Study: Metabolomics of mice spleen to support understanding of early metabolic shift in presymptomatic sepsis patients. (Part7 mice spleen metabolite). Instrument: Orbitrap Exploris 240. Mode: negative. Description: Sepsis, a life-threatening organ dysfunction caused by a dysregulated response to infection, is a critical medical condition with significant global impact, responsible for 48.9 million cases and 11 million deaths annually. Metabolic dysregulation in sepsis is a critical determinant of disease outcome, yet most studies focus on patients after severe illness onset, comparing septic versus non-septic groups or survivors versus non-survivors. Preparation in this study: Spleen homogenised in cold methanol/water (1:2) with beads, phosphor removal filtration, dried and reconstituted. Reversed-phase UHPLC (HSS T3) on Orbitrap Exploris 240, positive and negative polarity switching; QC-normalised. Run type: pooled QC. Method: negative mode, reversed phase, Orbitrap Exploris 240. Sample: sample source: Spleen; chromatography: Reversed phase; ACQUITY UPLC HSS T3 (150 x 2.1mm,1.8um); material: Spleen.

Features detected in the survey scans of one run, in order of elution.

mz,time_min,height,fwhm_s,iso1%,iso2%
182.897,0.92,1.0e5,9,-,-
152.979,0.92,9.9e4,5,-,-
150.983,0.92,9.8e4,7,-,-
189.858,0.92,9.6e4,7,-,-
248.887,0.92,9.3e4,7,-,-
453.786,0.92,9.2e4,52,-,-
153.900,0.92,9.0e4,7,-,-
183.848,0.92,8.9e4,7,-,-
308.864,0.92,8.7e4,7,-,-
169.907,0.92,8.5e4,44,-,-
349.868,0.92,8.4e4,8,-,-
498.785,0.92,8.0e4,52,-,-
163.929,0.92,7.8e4,7,-,-
205.936,0.92,7.6e4,22,-,-
215.926,0.92,7.6e4,7,-,-
162.893,0.92,7.3e4,18,-,-
210.885,0.92,7.3e4,7,-,-
92.920,0.92,7.2e4,7,-,-
155.910,0.92,7.2e4,42,-,-
193.877,0.92,7.1e4,7,-,-
149.887,0.92,6.9e4,7,-,-
161.926,0.92,6.5e4,10,-,-
185.884,0.92,6.2e4,7,-,-
512.794,0.92,5.9e4,7,-,-
142.947,0.92,5.5e4,7,-,-
162.839,0.93,3.7e5,7,-,-
199.899,0.93,2.7e5,44,-,-
334.838,0.93,1.3e5,7,14,46
187.861,0.93,1.3e5,7,-,-
238.858,0.93,8.3e4,5,-,-
185.845,0.93,6.4e4,7,-,-
133.907,0.94,1.5e5,47,-,-
125.899,0.94,6.6e4,39,-,-
179.981,0.95,1.6e5,7,-,-
210.950,0.95,8.4e4,7,-,-
258.916,0.95,7.9e4,7,-,-
138.907,0.96,1.0e5,7,-,-
180.981,0.96,5.5e4,7,-,-
246.965,0.97,9.4e4,7,-,-
212.882,0.97,6.0e4,9,-,-
228.960,0.97,5.8e4,7,-,-
248.904,0.99,1.0e5,40,-,-
597.151,0.99,7.7e4,3,53,-
220.909,0.99,6.6e4,39,-,-
302.914,1.01,5.6e4,3,-,-
402.917,1.02,4.3e5,3,31,25
304.871,1.02,3.0e5,4,20,49
131.984,1.02,2.9e5,3,-,-
386.939,1.02,2.6e5,3,-,-
302.874,1.02,2.6e5,3,14,-
294.880,1.02,2.4e5,4,21,48
312.903,1.02,2.2e5,2,-,-
418.891,1.02,2.0e5,3,31,36
434.867,1.02,1.8e5,3,19,21
320.886,1.02,1.7e5,4,-,-
314.900,1.02,1.7e5,2,-,-
289.949,1.02,1.5e5,3,21,21
275.906,1.02,1.4e5,4,-,-
388.937,1.02,1.3e5,3,-,-
178.949,1.02,1.3e5,3,-,-
387.940,1.02,1.2e5,3,-,-
516.898,1.02,1.2e5,3,-,-
532.874,1.02,1.1e5,3,41,-
316.898,1.02,1.0e5,2,-,-
154.933,1.02,9.8e4,3,-,-
260.919,1.02,9.7e4,3,-,-
110.943,1.02,9.3e4,3,-,-
273.193,1.02,8.7e4,3,-,-
102.989,1.02,8.7e4,3,-,-
548.848,1.02,8.4e4,3,34,-
274.879,1.02,8.3e4,2,-,-
276.914,1.02,7.9e4,3,-,-
340.946,1.02,7.8e4,3,33,-
325.880,1.02,7.7e4,2,-,-
276.876,1.02,7.4e4,3,-,-
317.886,1.02,6.7e4,3,-,-
102.911,1.02,6.5e4,3,-,-
276.954,1.02,6.4e4,3,-,-
117.936,1.02,6.4e4,40,-,-
244.964,1.02,6.2e4,3,-,-
518.896,1.02,6.1e4,3,-,-
262.930,1.02,6.0e4,3,-,-
535.647,1.02,5.6e4,2,-,-
144.904,1.03,9.9e4,3,-,-
180.862,1.03,9.9e4,3,-,-
566.625,1.03,8.9e4,3,42,-
178.865,1.03,8.4e4,3,-,-
188.894,1.03,5.6e4,3,-,-
136.872,1.04,2.0e5,3,-,-
134.875,1.04,1.8e5,3,-,-
303.913,1.04,7.1e4,26,-,-
625.187,1.05,3.4e5,3,-,-
226.966,1.06,1.1e5,3,-,-
282.157,1.06,1.1e5,3,-,-
258.916,1.07,7.4e4,3,-,-
342.984,1.09,3.1e5,4,-,-
121.913,1.09,1.8e5,3,-,-
327.010,1.09,1.7e5,3,-,-
98.974,1.09,1.0e5,3,-,-
426.839,1.09,8.4e4,3,-,-
